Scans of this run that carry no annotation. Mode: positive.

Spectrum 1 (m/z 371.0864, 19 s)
56.9652 <3> 73.0287 <2> 84.9600 <3> 85.0286 <5> 97.0285 <3> 98.9753 <9> 104.1071 <4> 110.9753 <2> 116.9859 <4> 128.9861 <3> 131.0018 <8> 136.0619 <3> 143.0016 <3> 144.9810 <5> 149.0123 <22> 158.9966 <6> 162.9913 <3> 167.0228 <5> 170.9965 <8> 177.0072 <42> 184.0641 <5> 189.0073 <5> 191.0222 <2> 195.0182 <8> 201.0070 <7> 208.9555 <3> 219.0181 <13> 233.0327 <11> 237.0283 <8> 251.0439 <57> 269.0543 <11> 273.0716 <2> 279.0386 <100> 280.0415 <7> 297.0489 <19> 325.0805 <3>

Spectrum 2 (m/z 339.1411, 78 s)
55.0182 <4> 57.9798 <4> 120.0807 <7> 145.9886 <5> 173.0960 <7> 184.1702 <7> 217.0867 <6> 229.0866 <7> 272.9963 <9> 303.1224 <8> 305.1381 <5> 316.9846 <8> 334.9968 <13> 339.1417 <100>

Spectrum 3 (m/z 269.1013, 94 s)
73.0288 <21> 81.0701 <20> 93.0700 <20> 95.0494 <32> 99.0441 <35> 107.0860 <18> 109.0648 <29> 119.0854 <24> 121.0648 <29> 123.0808 <31> 125.0598 <23> 131.0857 <24> 135.0803 <31> 145.1013 <25> 147.0804 <23> 149.0597 <35> 149.0962 <26> 151.0393 <44> 151.0754 <20> 159.0803 <20> 161.0965 <25> 163.0755 <30> 165.0909 <22> 175.1120 <20> 177.0907 <28> 191.0701 <24> 191.1069 <25> 205.0864 <28> 209.0809 <25> 223.0599 <26> 223.0970 <24> 233.0809 <22> 233.1174 <22> 251.0914 <55> 251.1269 <39> 269.1003 <100>

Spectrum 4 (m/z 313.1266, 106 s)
86.0966 <13> 93.0698 <15> 95.0492 <15> 97.0649 <13> 99.0442 <16> 107.0492 <13> 109.0648 <19> 119.0858 <15> 125.0598 <14> 131.0856 <15> 137.0596 <18> 147.0808 <16> 151.0393 <14> 161.0964 <20> 163.0755 <14> 173.0964 <18> 175.0761 <17> 175.1118 <14> 189.0916 <18> 193.0866 <14> 201.0433 <31> 203.1069 <22> 207.1025 <18> 217.0867 <13> 221.1175 <23> 231.1025 <29> 233.1175 <14> 249.1125 <35> 267.1228 <26> 277.1068 <26> 277.1429 <15> 279.1224 <15> 295.0808 <18> 295.1169 <38> 295.1525 <21> 313.1258 <100>

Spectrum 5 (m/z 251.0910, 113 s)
81.0701 <28> 85.0649 <31> 93.0698 <33> 95.0492 <26> 95.0856 <63> 99.0442 <27> 105.0700 <27> 107.0856 <25> 109.0650 <27> 119.0855 <33> 120.0811 <36> 123.0806 <27> 123.1168 <21> 131.0856 <33> 133.1011 <32> 135.0804 <27> 145.1013 <42> 147.1173 <21> 149.0966 <23> 159.1171 <22> 163.0754 <32> 163.1115 <26> 173.0960 <31> 175.1114 <29> 180.1016 <22> 187.1117 <34> 191.0703 <34> 191.1067 <29> 205.0863 <30> 205.1226 <32> 215.1071 <22> 221.0811 <28> 223.0968 <24> 233.1172 <62> 233.1531 <37> 251.0911 <100>

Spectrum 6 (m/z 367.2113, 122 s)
81.0701 <21> 86.0965 <16> 93.0699 <18> 95.0492 <22> 95.0856 <21> 99.0441 <26> 105.0699 <20> 107.0856 <24> 109.0648 <22> 119.0855 <16> 131.0859 <18> 133.1012 <16> 135.0807 <21> 145.1011 <20> 149.0963 <17> 157.1012 <18> 159.1170 <17> 161.0964 <18> 173.0964 <15> 175.1121 <15> 187.1120 <24> 189.1275 <27> 225.1644 <19> 233.1169 <18> 267.1744 <20> 285.1479 <16> 285.1844 <28> 289.1791 <17> 303.1951 <23> 309.1664 <19> 313.1793 <23> 319.1903 <19> 331.1901 <39> 349.1638 <21> 349.2015 <53> 367.2110 <100>

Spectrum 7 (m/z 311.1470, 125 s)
71.0494 <14> 81.0701 <18> 85.0650 <20> 93.0699 <23> 95.0492 <26> 95.0856 <19> 99.0441 <42> 107.0856 <27> 109.0649 <24> 109.1012 <20> 119.0855 <19> 120.0810 <17> 123.0804 <23> 125.0962 <23> 127.0755 <17> 133.1012 <21> 135.0806 <22> 137.0959 <15> 145.1014 <14> 147.0805 <14> 149.0961 <20> 153.0912 <21> 157.1013 <15> 159.1168 <20> 165.0913 <19> 173.0963 <16> 175.1121 <17> 187.1119 <18> 201.1275 <16> 229.1230 <24> 247.1318 <25> 275.1276 <23> 275.1636 <23> 293.1023 <17> 293.1377 <40> 311.1463 <100>

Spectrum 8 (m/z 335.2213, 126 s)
81.0701 <71> 85.0650 <77> 86.0966 <58> 93.0698 <60> 95.0492 <70> 95.0856 <78> 99.0441 <49> 105.0699 <57> 107.0855 <79> 109.0650 <48> 109.1013 <55> 111.0441 <75> 119.0855 <62> 121.1013 <52> 131.0854 <49> 133.1013 <62> 134.0813 <65> 135.0803 <47> 139.0390 <89> 143.1180 <53> 145.1013 <72> 147.0806 <43> 147.1169 <68> 149.0960 <44> 157.1015 <42> 159.1172 <55> 171.1168 <53> 173.1325 <50> 271.1321 <42> 271.2052 <70> 289.2144 <84> 299.1631 <65> 299.2003 <61> 317.1743 <100> 317.2111 <54> 335.2214 <68>

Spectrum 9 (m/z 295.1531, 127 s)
81.0700 <16> 85.0648 <17> 93.0700 <29> 95.0492 <21> 95.0855 <24> 99.0442 <29> 105.0699 <19> 107.0856 <34> 109.0648 <30> 119.0855 <25> 121.1010 <16> 123.0805 <25> 131.0857 <15> 133.1011 <23> 135.0804 <23> 143.0855 <19> 145.1013 <18> 149.0963 <27> 157.1013 <19> 159.1168 <28> 161.0962 <23> 167.1068 <16> 171.1168 <16> 175.1117 <20> 189.0913 <17> 189.1277 <17> 201.1280 <18> 203.1066 <25> 217.1223 <16> 231.1019 <31> 231.1378 <29> 251.1255 <20> 259.1322 <22> 277.1066 <26> 277.1433 <35> 295.1521 <100>

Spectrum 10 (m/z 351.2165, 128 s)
81.0700 <68> 85.0649 <79> 93.0699 <67> 95.0491 <68> 95.0855 <78> 97.0648 <54> 99.0441 <82> 105.0698 <68> 107.0855 <88> 109.0649 <73> 119.0855 <65> 120.0810 <60> 121.0650 <53> 121.1012 <54> 123.0804 <66> 125.0963 <60> 133.1012 <67> 135.0804 <87> 144.1020 <88> 145.1011 <66> 147.0805 <46> 147.1169 <47> 149.0959 <49> 157.1014 <49> 159.1168 <48> 161.0962 <57> 165.0911 <51> 173.0963 <53> 173.1328 <53> 255.1743 <80> 287.1642 <48> 315.1584 <74> 315.1957 <81> 333.1699 <100> 333.2067 <83> 351.2167 <62>

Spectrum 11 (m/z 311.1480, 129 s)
71.0495 <33> 81.0701 <30> 83.0495 <31> 85.0650 <39> 93.0699 <52> 95.0493 <37> 95.0856 <46> 97.0648 <30> 99.0441 <90> 105.0699 <32> 107.0856 <57> 109.0649 <56> 119.0857 <50> 123.0805 <64> 125.0961 <62> 133.1012 <49> 135.0806 <45> 137.0596 <32> 141.0911 <46> 145.1013 <29> 149.0965 <46> 153.0912 <45> 159.1170 <37> 165.0914 <32> 171.1168 <33> 175.1116 <41> 187.1122 <36> 189.1276 <33> 201.1277 <31> 229.1226 <46> 247.1322 <51> 275.1276 <39> 275.1640 <45> 293.1378 <73> 293.1742 <43> 311.1464 <100>

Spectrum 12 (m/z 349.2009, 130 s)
81.0700 <32> 85.0649 <34> 86.0965 <33> 93.0700 <29> 95.0492 <40> 95.0856 <37> 99.0441 <40> 107.0854 <42> 109.0648 <34> 119.0857 <32> 121.0649 <29> 121.1011 <33> 123.0807 <28> 131.0856 <27> 135.0806 <40> 137.0599 <32> 145.1014 <27> 147.0805 <29> 149.0965 <25> 159.1173 <32> 161.0966 <34> 173.0963 <24> 187.1124 <25> 225.1277 <30> 243.1385 <35> 249.1110 <33> 267.1752 <30> 285.1478 <44> 285.1843 <57> 303.1584 <27> 303.1950 <37> 313.1423 <27> 313.1793 <58> 331.1532 <46> 331.1906 <83> 349.2012 <100>

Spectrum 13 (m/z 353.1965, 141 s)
81.0701 <45> 85.0649 <44> 93.0700 <44> 95.0492 <39> 95.0856 <54> 97.0649 <32> 99.0442 <38> 105.0699 <36> 107.0856 <57> 109.0650 <40> 109.1013 <35> 119.0857 <42> 121.1013 <37> 123.0805 <44> 125.0963 <36> 131.0857 <34> 133.1013 <44> 135.0806 <40> 145.1014 <41> 147.1170 <35> 159.1171 <48> 161.0963 <30> 171.1171 <34> 175.1120 <31> 189.1277 <32> 229.1589 <32> 271.1695 <53> 275.2009 <55> 277.1797 <30> 289.1798 <45> 299.1643 <37> 317.1750 <71> 335.1480 <31> 335.1852 <60> 335.2221 <34> 353.1949 <100>

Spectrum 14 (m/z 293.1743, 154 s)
81.0701 <28> 85.0650 <19> 93.0700 <26> 95.0856 <36> 99.0442 <29> 105.0700 <28> 107.0856 <42> 109.0649 <22> 109.1013 <21> 119.0857 <30> 121.1013 <21> 123.0806 <21> 125.0962 <29> 127.1117 <18> 131.0857 <20> 133.1014 <21> 135.0806 <30> 145.1014 <25> 147.0807 <17> 147.1169 <28> 149.0964 <19> 153.0912 <39> 157.1013 <21> 159.1171 <39> 171.1170 <20> 187.1121 <24> 201.1279 <23> 229.1230 <35> 229.1587 <38> 247.1330 <27> 247.1694 <21> 257.1544 <24> 275.1279 <41> 275.1640 <52> 275.1998 <19> 293.1732 <100>

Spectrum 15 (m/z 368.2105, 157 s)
81.0701 <57> 85.0650 <52> 93.0699 <51> 95.0492 <46> 95.0856 <70> 97.0649 <43> 99.0441 <58> 105.0700 <48> 107.0857 <87> 109.0650 <54> 109.1012 <45> 119.0857 <62> 121.1013 <62> 123.0806 <44> 133.1014 <56> 135.0806 <53> 145.1013 <80> 147.1170 <57> 149.0963 <49> 159.1171 <73> 167.1068 <64> 269.1541 <48> 269.1905 <46> 277.1803 <42> 285.1852 <83> 287.1646 <85> 287.2008 <75> 303.1958 <67> 305.1750 <45> 315.1595 <100> 315.1966 <53> 331.1899 <57> 333.1702 <85> 333.2071 <62> 349.2020 <64> 351.0871 <55>

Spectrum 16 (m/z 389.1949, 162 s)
71.0495 <6> 81.0701 <9> 85.0648 <6> 86.0966 <7> 93.0700 <10> 95.0493 <7> 95.0856 <9> 97.0650 <6> 99.0442 <9> 105.0703 <6> 107.0857 <12> 109.0649 <7> 109.1014 <9> 111.0806 <6> 113.0599 <8> 119.0858 <7> 121.1013 <7> 123.0806 <8> 125.0965 <5> 133.1012 <10> 135.0806 <7> 137.0598 <8> 137.0961 <5> 145.1014 <8> 147.1169 <5> 149.0963 <8> 151.0393 <11> 157.1014 <5> 159.1167 <7> 167.1067 <10> 193.0497 <5> 194.0581 <5> 311.1628 <9> 329.1740 <6> 371.1843 <17> 389.1950 <100>

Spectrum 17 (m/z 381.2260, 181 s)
81.0701 <16> 93.0699 <14> 95.0492 <11> 95.0856 <21> 105.0699 <10> 107.0856 <25> 109.0649 <13> 109.1013 <14> 119.0856 <15> 120.0810 <16> 121.1012 <13> 123.0805 <12> 133.1014 <15> 135.0806 <12> 137.0964 <12> 145.1014 <13> 147.1171 <11> 149.0964 <14> 159.1171 <17> 165.0910 <11> 167.1070 <17> 181.1226 <12> 227.1440 <10> 271.1693 <11> 283.1691 <15> 285.1848 <10> 299.1637 <16> 301.1798 <25> 305.1742 <16> 317.1748 <16> 319.1907 <13> 329.1748 <14> 345.2071 <12> 347.1859 <26> 363.1799 <12> 381.2253 <100>

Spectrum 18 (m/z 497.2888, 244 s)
69.0702 <35> 81.0701 <81> 85.0648 <44> 93.0699 <70> 95.0856 <94> 105.0699 <52> 107.0856 <100> 109.0648 <32> 109.1013 <84> 119.0857 <69> 121.1013 <84> 123.0806 <41> 123.1168 <44> 125.0962 <35> 131.0857 <69> 133.1013 <96> 135.0804 <31> 135.1170 <56> 137.0963 <32> 145.1015 <57> 147.0806 <45> 147.1170 <57> 149.0963 <78> 151.1117 <35> 157.1013 <42> 159.1169 <48> 161.1329 <33> 165.0912 <34> 171.1169 <41> 173.1326 <48> 185.0963 <51> 187.1120 <58> 203.1071 <72> 267.1753 <36> 313.1795 <46> 497.2849 <51>

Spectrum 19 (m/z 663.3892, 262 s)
81.0701 <62> 93.0700 <48> 95.0856 <74> 105.0700 <39> 107.0856 <73> 109.1014 <74> 119.0858 <53> 121.1013 <66> 125.0962 <34> 131.0856 <35> 133.1014 <66> 135.1172 <46> 145.1015 <54> 147.0810 <34> 147.1170 <51> 149.0962 <43> 159.1168 <52> 161.1328 <38> 171.1169 <56> 173.1327 <59> 185.0965 <77> 187.1120 <75> 211.1487 <44> 251.1804 <51> 253.1953 <52> 267.1746 <60> 269.1895 <70> 285.1848 <43> 287.2006 <41> 297.1846 <51> 299.2003 <36> 313.1796 <70> 315.1951 <100> 329.1747 <37> 331.1905 <61> 333.2066 <35>

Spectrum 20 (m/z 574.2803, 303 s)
69.0702 <31> 81.0701 <87> 83.0858 <37> 85.0648 <35> 93.0700 <72> 95.0856 <94> 101.0711 <40> 105.0336 <65> 105.0699 <60> 107.0855 <86> 109.0650 <33> 109.1013 <100> 113.0962 <35> 119.0856 <73> 121.1013 <70> 123.1169 <48> 131.0856 <45> 133.1013 <97> 135.1169 <70> 145.1015 <58> 147.1171 <70> 149.0963 <33> 149.1325 <38> 159.1172 <52> 161.1327 <50> 171.1170 <34> 173.1324 <67> 175.1484 <52> 187.1128 <35> 191.1797 <65> 197.1324 <36> 201.1638 <31> 253.1964 <37> 267.1746 <47> 285.1848 <63> 447.3472 <34>

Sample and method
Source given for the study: environmental samples
Mass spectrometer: Q Exactive
Preparation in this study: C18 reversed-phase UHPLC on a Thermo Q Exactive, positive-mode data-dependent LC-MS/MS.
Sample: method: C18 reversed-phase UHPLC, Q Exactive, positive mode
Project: EMP 500 Metabolomics
Keywords: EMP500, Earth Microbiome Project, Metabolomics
